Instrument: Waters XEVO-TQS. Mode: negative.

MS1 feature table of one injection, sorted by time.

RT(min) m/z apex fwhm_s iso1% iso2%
4.67 210.369 2.7e6 8 - -
4.67 116.000 2.3e6 26 - -
4.67 217.795 2.2e6 18 - -
4.67 211.713 2.2e6 16 - -
4.67 116.448 2.2e6 40 - -
4.67 211.393 2.1e6 13 - -
4.67 211.521 2.1e6 13 - -
4.67 232.519 1.9e6 21 - -
4.67 115.808 1.5e6 32 - -
4.67 265.041 1.0e6 18 - -
4.81 141.610 9.2e6 21 - -
4.81 223.557 3.7e6 16 - -
4.85 388.784 1.1e7 18 - -
4.85 141.738 1.1e7 24 - -
4.85 471.234 9.9e6 16 - -
4.85 717.670 7.6e6 11 - -
4.85 389.233 7.5e6 18 - -
4.85 635.420 7.2e6 11 - -
4.85 306.972 6.3e6 21 - -
4.85 307.036 6.0e6 16 - -
4.85 306.524 5.9e6 21 - -
4.85 307.100 5.7e6 16 - -
4.85 307.164 5.4e6 21 - -
4.85 717.990 5.0e6 16 - -
4.85 223.941 4.7e6 16 - -
4.85 389.489 2.2e6 11 - -
4.89 142.122 1.1e7 21 - -
4.89 142.250 9.3e6 26 - -
4.89 306.396 7.6e6 16 - -
4.89 799.279 6.1e6 11 - -
4.89 717.542 6.0e6 11 - -
4.89 471.362 5.8e6 16 - -
4.89 717.478 5.7e6 11 - -
4.89 306.844 5.7e6 18 - -
4.89 142.314 5.6e6 21 - -
4.89 306.908 5.5e6 21 - -
4.89 837.939 4.9e6 16 - -
4.89 142.378 4.8e6 18 - -
4.89 224.005 4.3e6 16 - -
4.89 307.228 4.3e6 13 - -
4.89 799.343 4.2e6 11 - -
4.89 837.554 4.0e6 11 - -
4.89 717.734 4.0e6 13 - -
4.89 142.954 3.6e6 11 - -
4.89 799.727 3.3e6 11 - -
4.89 223.685 3.0e6 18 - -
4.94 141.674 1.0e7 24 - -
4.94 553.232 9.8e6 13 - -
4.94 714.022 9.2e6 13 - -
4.94 389.297 8.5e6 18 - -
4.94 717.350 8.4e6 13 - -
4.94 471.298 8.0e6 16 - -
4.94 553.296 7.9e6 13 - -
4.94 223.493 7.5e6 16 - -
4.94 553.360 7.4e6 11 - -
4.94 717.414 6.6e6 11 - -
4.94 306.460 5.9e6 16 - -
4.94 837.811 5.8e6 11 - -
4.94 306.780 5.6e6 16 - -
4.94 837.875 4.5e6 11 - -
4.94 224.069 3.9e6 13 - -
4.94 635.676 3.4e6 11 - -
4.94 553.488 3.0e6 11 - -
4.98 739.241 6.3e6 16 - -
4.98 508.937 4.7e6 18 - -
4.98 410.613 4.1e6 21 - -
4.98 838.195 3.4e6 11 - -
5.02 738.409 1.1e7 16 - -
5.02 820.273 1.1e7 11 - -
5.02 574.995 1.0e7 11 - -
5.02 738.601 9.7e6 16 - -
5.02 821.041 9.6e6 18 - -
5.02 656.607 9.6e6 13 - -
5.02 738.857 9.6e6 13 - -
5.02 739.049 9.3e6 18 - -
5.02 738.345 9.3e6 21 - -
5.02 820.337 8.9e6 18 - -
5.02 738.473 8.7e6 16 - -
5.02 820.209 8.7e6 13 - -
5.02 738.985 8.6e6 24 - -
5.02 656.735 8.4e6 21 - -
5.02 656.671 7.8e6 21 - -
5.02 821.297 7.8e6 11 - -
5.02 821.169 7.7e6 13 - -
5.02 656.927 7.5e6 11 - -
5.02 739.113 7.1e6 11 - -
5.02 574.867 7.1e6 21 - -
5.02 656.991 7.0e6 18 - -
5.02 656.351 6.9e6 21 - -
5.02 574.675 6.8e6 16 - -
5.02 574.355 6.8e6 13 - -
5.02 738.281 6.6e6 21 - -
5.02 574.419 6.6e6 11 - -
5.02 656.799 6.5e6 21 - -
5.02 574.611 6.2e6 21 - -
5.02 656.479 6.1e6 24 - -
5.02 574.483 5.9e6 11 - -
5.02 426.681 5.3e6 11 - -
5.02 739.177 5.3e6 11 - -
5.02 427.065 5.2e6 18 - -
5.02 657.183 5.1e6 11 - -
5.02 656.287 4.9e6 11 - -
5.02 410.549 4.6e6 37 - -
5.02 821.489 4.6e6 13 - -
5.02 508.552 4.4e6 13 - -
5.02 492.870 4.4e6 13 - -
5.02 508.808 4.1e6 18 - -
5.02 427.193 3.7e6 13 - -
5.02 492.422 3.6e6 16 - -
5.02 738.153 3.5e6 18 - -
5.02 493.062 3.3e6 13 - -
5.02 411.125 3.2e6 32 - -
5.02 410.677 3.0e6 18 - -
5.07 656.863 9.5e6 13 - -
5.07 738.665 8.4e6 24 - -
5.07 574.803 7.4e6 18 - -
5.07 656.415 7.4e6 13 - -
5.07 344.934 6.8e6 13 - -
5.07 575.123 6.7e6 29 - -
5.07 657.055 6.6e6 13 - -
5.07 492.614 6.4e6 8 - -
5.07 657.119 6.3e6 11 - -
5.07 575.059 6.2e6 13 - -
5.07 574.931 6.1e6 21 - -
5.07 345.062 5.9e6 11 - -
5.07 344.742 5.9e6 16 - -
5.07 426.873 5.5e6 16 - -
5.07 508.873 5.4e6 11 - -
5.07 426.937 5.2e6 16 - -
5.07 344.998 5.2e6 13 - -
5.07 574.547 5.1e6 32 - -
5.07 492.550 4.9e6 16 - -
5.07 426.809 4.8e6 16 - -
5.07 410.933 4.8e6 16 - -
5.07 344.806 4.7e6 21 - -
5.07 344.870 4.6e6 16 - -
5.07 344.422 4.4e6 13 - -
5.07 426.553 4.4e6 16 - -
5.07 427.129 4.3e6 21 - -
5.07 508.616 4.2e6 29 - -
5.07 344.550 4.1e6 40 - -
5.07 344.358 3.9e6 8 - -
5.07 508.744 3.9e6 11 - -
5.07 345.190 3.9e6 21 - -
5.07 575.188 3.8e6 16 - -
5.07 508.488 3.5e6 16 - -
5.07 410.421 3.5e6 29 - -
5.11 575.251 4.6e6 13 - -
5.11 58.442 4.1e6 47 - -
5.11 426.489 3.9e6 16 - -
5.11 509.065 3.3e6 16 - -
5.11 493.126 2.9e6 16 - -
5.16 410.485 3.3e6 16 - -
5.20 118.945 2.9e6 13 - -
5.20 380.911 2.8e6 18 - -
5.20 450.622 2.2e6 74 - -
5.24 179.062 8.4e6 63 - -
5.24 178.486 3.9e6 42 - -
5.24 119.137 2.6e6 11 - -
5.24 118.817 2.4e6 11 - -
5.24 119.073 2.1e6 26 - -
5.24 118.689 2.0e6 26 - -
5.24 179.511 1.7e6 55 - -
5.29 179.126 9.7e6 32 - -
5.29 178.998 8.9e6 40 - -
5.29 179.190 8.9e6 24 - -
5.29 178.934 8.6e6 47 - -
5.29 216.707 5.9e6 76 - -
5.29 178.550 5.8e6 24 - -
5.29 216.514 4.0e6 87 - -
5.29 255.502 3.1e6 26 - -
5.29 151.021 2.8e6 71 - -
5.29 217.347 2.8e6 16 - -
5.29 178.422 2.1e6 13 - -
5.29 299.034 2.1e6 32 - -
5.29 179.831 1.8e6 16 - -
5.33 178.870 9.6e6 21 - -
5.33 178.806 7.7e6 50 - -
5.33 178.742 6.8e6 71 - -
5.33 179.318 5.7e6 71 - -
5.33 178.614 5.5e6 76 - -
5.33 179.382 5.2e6 34 - -
5.33 150.957 3.8e6 16 - -
5.33 217.411 3.5e6 34 - -
5.33 150.829 3.0e6 45 - -
5.33 449.981 2.9e6 69 - -
5.33 150.701 2.7e6 34 - -
5.33 123.619 1.9e6 29 - -
5.33 126.180 1.2e6 11 - -
5.33 200.765 1.2e6 18 - -
5.38 179.254 7.9e6 69 - -
5.38 178.678 6.8e6 55 - -
5.38 179.447 3.8e6 26 - -
5.38 150.893 3.3e6 24 - -
5.38 151.149 3.0e6 26 - -
5.38 146.731 2.3e6 55 - -
5.38 498.503 1.9e6 37 - -
5.38 398.771 1.1e6 13 - -
5.42 217.091 6.0e6 69 - -
5.42 282.646 3.5e6 40 - -
